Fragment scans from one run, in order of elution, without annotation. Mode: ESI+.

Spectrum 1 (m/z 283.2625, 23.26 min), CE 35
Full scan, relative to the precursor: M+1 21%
109.143	8
120.984	4
133.008	9
162.853	5
171.021	9
191.204	14
206.975	6
214.040	4
241.916	10
247.306	41
265.268	100

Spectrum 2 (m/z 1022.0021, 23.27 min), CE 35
666.389	9
678.316	8
778.043	28
779.005	10
790.167	22
808.051	4
890.053	100
891.170	26

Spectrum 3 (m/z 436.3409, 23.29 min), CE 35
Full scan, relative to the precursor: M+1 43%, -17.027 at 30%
261.098	5
378.116	13
391.153	100
417.791	20

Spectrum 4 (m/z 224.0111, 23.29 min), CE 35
152.989	7
182.999	100
204.234	4
206.086	18
207.031	54

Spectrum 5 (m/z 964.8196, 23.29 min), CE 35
913.948	100
947.873	39

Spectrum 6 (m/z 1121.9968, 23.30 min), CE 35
666.194	12
668.122	5
776.309	9
778.062	35
779.283	5
790.032	8
858.234	19
878.113	38
879.028	8
890.137	60
890.998	5
899.016	4
989.999	100
991.206	23
1041.741	5
1107.405	7

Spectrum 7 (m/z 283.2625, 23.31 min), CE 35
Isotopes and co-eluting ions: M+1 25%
84.880	6
149.121	8
154.197	5
173.028	6
205.047	5
236.946	10
241.103	11
242.059	8
247.301	10
265.141	100
266.132	15

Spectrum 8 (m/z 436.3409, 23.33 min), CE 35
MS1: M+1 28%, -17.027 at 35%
279.025	5
390.989	100
395.053	5

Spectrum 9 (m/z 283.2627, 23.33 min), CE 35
93.938	8
94.986	7
107.128	8
108.996	7
112.982	11
120.954	6
136.933	7
139.143	8
169.102	4
187.183	5
213.268	19
218.967	7
237.150	9
239.812	7
241.212	12
242.059	9
247.287	84
265.193	100
267.325	7
268.962	10

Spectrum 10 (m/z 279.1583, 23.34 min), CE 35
149.095	15
166.795	7
204.891	100
232.768	4

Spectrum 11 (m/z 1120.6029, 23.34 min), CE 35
452.102	17
554.927	10
777.870	5
790.382	8
858.451	29
878.094	17
890.161	78
943.181	33
990.062	100
1064.508	14
1077.046	40
1102.787	35
1106.242	22
1109.407	22

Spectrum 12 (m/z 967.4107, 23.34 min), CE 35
803.739	53
907.984	100

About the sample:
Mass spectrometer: LTQ-FT (Thermo Fisher Scientific)
Sample: blank or medium control
Data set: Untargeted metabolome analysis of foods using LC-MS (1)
